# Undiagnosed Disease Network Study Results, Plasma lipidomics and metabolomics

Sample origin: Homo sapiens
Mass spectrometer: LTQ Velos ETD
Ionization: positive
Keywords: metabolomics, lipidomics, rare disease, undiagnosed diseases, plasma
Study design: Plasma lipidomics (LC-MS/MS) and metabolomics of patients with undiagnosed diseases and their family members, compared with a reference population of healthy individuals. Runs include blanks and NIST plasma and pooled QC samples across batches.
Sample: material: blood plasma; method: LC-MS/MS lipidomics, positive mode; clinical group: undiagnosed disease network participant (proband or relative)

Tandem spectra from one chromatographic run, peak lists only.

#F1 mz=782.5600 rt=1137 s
#mz|RA
184.0278|33
597.5279|3
598.5115|16
599.4803|5
721.7531|13
722.5527|100
723.4586|27

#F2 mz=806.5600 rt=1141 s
#mz|RA
146.9819|61
184.0735|12
465.2385|4
467.2540|1
524.3110|1
601.5190|31
623.5012|100
747.4939|49
806.5681|26

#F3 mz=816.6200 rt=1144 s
#mz|RA
184.0757|100
221.1161|2
341.4122|2
499.5104|2
502.3643|9
503.5208|7
504.4305|26
505.4832|11
506.4775|4
515.4824|4
526.4293|12
527.3757|4
550.4168|13
552.4319|2
602.6708|5
631.6848|29
633.6407|2
664.2565|10
674.9565|43
675.6172|68
756.8501|4
757.7148|12
758.7238|49
773.3458|3
781.7198|12
787.9207|2
798.1264|4
799.6317|40

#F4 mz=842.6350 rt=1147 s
#mz|RA
106.8624|1
121.9272|1
146.9819|44
184.0734|37
235.9392|1
266.3358|1
288.9401|2
438.6550|2
455.2558|2
513.2379|5
568.3974|1
588.4074|1
637.5200|20
659.5011|100
670.5703|1
691.5091|1
741.9318|1
741.9730|1
783.4962|7
807.2964|2

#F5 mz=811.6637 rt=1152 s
#mz|RA
183.9958|76
185.0000|18
186.0472|8
751.4879|2
753.5917|100
754.2687|2
781.4257|1
793.4738|1

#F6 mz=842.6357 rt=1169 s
#mz|RA
184.0324|14
657.4700|5
701.6192|2
757.6074|1
767.7958|2
774.6812|2
782.5861|7
783.6002|45
784.6602|100
792.6671|1
827.3847|2
842.6445|1

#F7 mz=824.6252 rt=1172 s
#mz|RA
184.0378|18
185.0782|8
186.1614|5
464.3505|3
492.4136|2
493.3223|2
526.2816|2
528.3951|3
553.5074|1
625.6142|3
639.7125|4
641.5523|9
683.4575|2
689.2164|2
696.5099|5
764.5416|6
765.5539|100
766.5990|93
768.5781|2
780.7955|2
781.5804|4
788.6991|3
789.6973|3
794.4908|3
795.7486|3
806.7565|4
807.7160|5
808.5935|2

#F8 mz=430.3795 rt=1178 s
#mz|RA
164.0835|18
165.0911|28
205.1227|6
387.3267|1
430.3809|100

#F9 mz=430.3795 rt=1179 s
#mz|RA
121.1614|3
136.0996|7
137.1262|3
149.1747|2
152.0952|2
163.1396|7
164.1092|68
165.1154|100
166.0698|10
177.2023|3
191.1507|3
205.1400|72
206.1595|3
219.2258|6
373.4133|2
387.4041|20
401.3911|9
402.4913|3
411.4283|7
412.4191|5
415.4886|2

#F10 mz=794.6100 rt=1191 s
#mz|RA
184.0676|100
184.9716|5
508.3308|2
611.5460|11
612.5046|4
735.5385|38
736.4724|12
737.4424|1

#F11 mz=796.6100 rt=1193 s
#mz|RA
184.0324|100
184.9576|18
186.0201|2
509.3638|1
612.5309|4
613.5038|1
735.6808|3
736.5127|14
737.4775|4

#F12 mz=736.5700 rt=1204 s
#mz|RA
125.0000|3
184.0736|100
185.0772|25
186.0781|10

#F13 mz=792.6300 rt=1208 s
#mz|RA
184.0123|40
506.4313|1
526.3357|4
607.5433|4
609.5425|2
612.6888|1
651.5500|7
732.5830|8
733.5647|47
734.5709|100

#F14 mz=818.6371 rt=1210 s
#mz|RA
184.0399|27
479.4418|2
506.4705|1
526.3943|2
533.7881|1
551.4689|1
552.4749|2
635.7122|2
654.1085|1
675.9855|4
677.0181|1
677.7330|3
690.0344|3
758.7634|6
759.6602|27
760.6665|100
800.7821|2
801.7777|2

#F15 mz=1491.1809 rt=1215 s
#mz|RA
713.5957|2
731.5978|52
745.6075|3
760.5793|80
774.6157|8
863.6918|2
884.6495|2
914.7230|2
943.6272|100
944.3939|2
1432.1619|1

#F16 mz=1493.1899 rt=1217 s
#mz|RA
713.6930|1
714.7517|3
731.6555|36
732.6626|51
733.6852|26
745.7896|2
746.8285|3
747.7894|2
760.6434|44
761.6625|70
762.6384|35
774.7462|4
775.6578|9
776.7920|5
847.8523|1
863.9199|2
864.8329|1
865.7917|1
884.6930|1
885.6997|2
915.6877|1
943.7118|44
944.7611|100
945.7550|68
1310.3102|1
1434.2393|1
1475.4968|1

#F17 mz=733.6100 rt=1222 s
#mz|RA
125.0005|2
146.9813|1
184.0734|100
185.0772|25
186.0780|11
292.2995|1
293.3055|2

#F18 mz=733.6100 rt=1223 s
#mz|RA
184.0928|100
185.0773|32
186.0866|11
609.6600|2
714.8378|1
715.7016|16

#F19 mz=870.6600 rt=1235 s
#mz|RA
184.0802|1
307.2581|1
526.4293|2
627.6586|2
685.3533|2
687.5855|3
773.6492|3
774.7952|1
811.5760|31
812.6370|97
813.3723|2
824.6035|1
832.5685|100
833.6675|28
852.7179|3

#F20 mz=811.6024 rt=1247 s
#mz|RA
184.0995|100
185.0883|11
186.0880|2
627.6355|2
628.6158|4
751.7186|7
752.6432|28
753.6207|4
793.7598|3

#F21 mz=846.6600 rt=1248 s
#mz|RA
184.0507|23
562.4138|1
661.8416|1
663.3436|1
749.8005|1
750.6853|1
787.5667|16
788.6948|45
808.6595|100
809.6738|29
816.4487|2
817.6916|1
824.7222|2

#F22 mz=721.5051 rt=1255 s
#mz|RA
184.0399|100
227.1223|5
255.1997|5
269.1600|3
280.3524|50
283.9898|8
370.3033|4
378.2871|5
451.4911|7
464.4727|2
465.5481|9
477.3765|6
495.7271|4
574.6957|5
579.6720|4
580.5671|20
592.8676|19
596.6592|44
597.6727|52
625.6570|2
642.7338|3
651.5532|7
661.5290|5
663.7195|20
703.0066|9
703.7495|19
704.9992|3

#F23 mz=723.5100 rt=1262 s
#mz|RA
131.9538|5
133.0858|9
146.9817|79
179.9718|6
184.0732|100
185.0770|46
185.8448|7
186.0776|50
187.0807|13
197.0094|6
201.2269|5
235.2352|6
268.1069|7
366.0976|7
377.7718|6
455.5144|7
510.6572|6
555.7097|6
577.5173|24
580.3435|6
598.5552|33
599.4976|15
599.5635|16
603.5378|18
625.5150|15
649.6988|7
707.0076|6

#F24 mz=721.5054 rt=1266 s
#mz|RA
124.9999|2
184.0734|100
185.0771|28
186.0778|14

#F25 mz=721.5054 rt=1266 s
#mz|RA
184.0519|100
185.0673|35
186.0863|15
187.1204|1
478.3719|2
479.4783|3
480.4256|5
481.4083|2
482.4543|1
575.6348|1
596.7139|2
597.6606|5

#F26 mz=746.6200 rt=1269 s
#mz|RA
184.0569|100
185.0359|12
185.9953|1
505.4737|2
603.6331|2
604.6110|7
605.5920|17
727.6829|5
728.6776|7

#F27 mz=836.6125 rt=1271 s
#mz|RA
184.0299|100
184.8291|2
524.3721|2
552.3705|2
651.5678|2
652.5631|9
653.5800|7
775.6958|6
776.5970|53
777.5383|35
778.4655|1

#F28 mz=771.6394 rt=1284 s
#mz|RA
184.0130|100
184.9211|3
504.3965|1
630.5797|1
710.6553|2
711.5742|14
712.5626|4
753.6355|12

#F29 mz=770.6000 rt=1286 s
#mz|RA
184.0079|40
504.3434|2
530.3232|2
564.5333|2
586.5417|2
629.5570|6
709.7292|10
710.5601|100
711.4904|36

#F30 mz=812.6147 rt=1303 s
#mz|RA
184.0571|100
185.0057|3
488.2153|2
506.4154|1
524.3804|2
627.5979|5
687.6727|1
688.5844|1
751.7904|1
752.6172|7
753.6310|12
754.6078|27

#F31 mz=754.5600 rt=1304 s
#mz|RA
184.0587|3
203.1608|1
270.3404|1
294.3557|2
295.3248|2
296.3494|1
312.3532|1
361.3167|17
362.3112|28
363.3089|18
392.3108|71
393.3190|100
394.3221|51
613.6598|2
694.5920|3
695.5913|8
734.7420|1
735.6987|19
736.6481|48

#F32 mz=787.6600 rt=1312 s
#mz|RA
184.0135|100
185.0277|22
186.0368|7
727.7078|3
728.5665|1
768.7326|4
769.6722|15

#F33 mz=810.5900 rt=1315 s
#mz|RA
95.0855|1
125.0001|3
146.9821|100
147.9854|2
184.0736|94
185.0773|2
265.2534|2
267.2691|1
467.2541|6
469.2696|2
504.3457|1
506.3615|1
605.5515|43
606.5555|14
607.5594|1
627.5330|68
628.5374|22
629.5416|2
751.5254|22
752.5307|8
810.6006|9

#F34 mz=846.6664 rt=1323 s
#mz|RA
93.8584|5
96.8828|5
146.9812|10
155.1152|5
155.8853|5
184.0734|100
187.2233|4
188.0744|4
201.9207|5
265.3223|4
663.5670|8
716.2044|5
787.5565|14
803.0236|5

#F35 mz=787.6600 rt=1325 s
#mz|RA
184.0735|100
185.0702|22
186.0955|7
768.7726|6
769.7117|14

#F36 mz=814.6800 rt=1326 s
#mz|RA
184.0851|100
185.1052|18
186.0927|8
795.7492|14
796.7269|3

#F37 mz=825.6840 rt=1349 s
#mz|RA
184.0427|100
184.9407|4
642.5965|1
764.6959|2
765.6590|11
766.6101|12
795.4470|3
796.3336|4
807.7113|15

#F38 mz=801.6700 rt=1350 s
#mz|RA
184.0486|100
185.0072|19
186.0241|3
782.7148|17
783.7147|7

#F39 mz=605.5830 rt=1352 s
#mz|RA
299.2881|81
300.2810|4
346.3888|70
569.8115|7
570.6246|95
586.7264|1
588.5850|100

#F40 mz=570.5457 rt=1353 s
#mz|RA
121.1237|4
123.0454|5
125.1322|2
134.9899|9
137.0619|6
139.0704|1
144.1140|1
149.0653|6
151.0984|3
153.0709|2
158.1285|3
163.0419|2
165.1329|1
172.1584|3
207.1106|3
225.1501|41
253.2136|2
254.2266|22
271.2757|10
272.2405|78
283.2187|2
297.1864|1
299.1969|32
310.2344|1
327.2989|2
328.2704|12
496.4896|7
570.5474|100

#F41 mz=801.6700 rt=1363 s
#mz|RA
184.0188|100
185.0058|18
186.0408|3
782.6913|15
783.6890|7

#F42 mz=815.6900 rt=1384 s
#mz|RA
184.0500|100
185.0421|29
186.0446|7
796.7150|4
797.7480|21

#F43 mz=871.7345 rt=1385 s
#mz|RA
421.4303|4
460.2513|3
541.2847|3
562.5687|2
573.5291|8
574.9850|3
587.5344|10
629.7911|3
630.7120|3
631.6613|2
633.5003|7
677.6180|2
687.6335|7
688.6153|100
689.6268|4
691.8636|3
709.8077|3
736.6854|3
787.7931|2
811.7210|11
812.6439|71
813.6325|47
835.7922|2
842.3073|5
843.2754|5
852.5026|2
853.7311|9
854.7728|6

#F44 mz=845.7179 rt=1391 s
#mz|RA
184.1453|53
461.4778|16
518.0220|8
520.9309|6
530.7565|26
531.4924|8
603.8586|6
607.4058|15
630.6657|37
631.6885|19
656.6860|22
657.8539|12
660.6712|9
662.6339|12
676.2174|10
786.8000|20
787.7764|10
798.7426|6
806.5782|6
807.4096|7
809.7082|15
810.8156|8
816.1600|100
816.8452|74
826.9688|8
827.8607|43
836.5610|58
837.2930|25

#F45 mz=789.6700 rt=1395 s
#mz|RA
184.0445|100
185.0190|21
186.0188|3
770.6774|15
771.6758|8

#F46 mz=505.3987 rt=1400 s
#mz|RA
393.1404|2
426.8022|2
434.0217|1
469.4840|1
475.5040|1
486.7182|1
487.5333|9
488.2896|4
488.9538|2
490.5700|1
496.9536|100

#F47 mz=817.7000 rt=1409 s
#mz|RA
184.0228|100
184.9941|27
186.0160|9
774.5859|1
799.0871|1
799.7478|11
800.6898|1

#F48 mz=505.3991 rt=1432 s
#mz|RA
179.1983|1
203.1084|1
221.2263|1
253.1308|1
370.7515|2
400.0431|3
433.4822|1
445.4162|2
447.4158|3
469.5418|1
482.4253|1
487.3923|12
488.2837|4
497.0280|100

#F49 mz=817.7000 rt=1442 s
#mz|RA
183.9885|100
185.0130|29
186.0206|9
671.6861|3
693.6220|5
798.7956|2
799.7252|27
800.7108|1

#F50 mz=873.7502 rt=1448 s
#mz|RA
104.1075|7
132.9632|6
184.0734|100
185.0770|13
186.0781|8
200.1406|6
309.2815|6
313.8539|6
355.2617|6
384.0561|6
417.0090|5
417.1921|6
422.0323|6
505.7686|6
553.6309|7
638.3518|5
690.5558|8
714.1234|6

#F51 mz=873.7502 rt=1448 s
#mz|RA
184.1097|27
264.2035|12
526.3602|16
590.6229|31
599.6420|25
633.5266|11
634.5797|10
635.4505|100
650.5276|31
688.6982|13
690.0886|63
690.6912|50
691.6453|10
722.5867|42
812.0010|13
813.1719|8
814.0462|10
814.6924|69
815.7068|73
837.9263|50
838.8394|36
839.7735|16
844.1096|21
844.8165|30
850.8646|10
854.9819|31
855.8771|77
856.8277|29
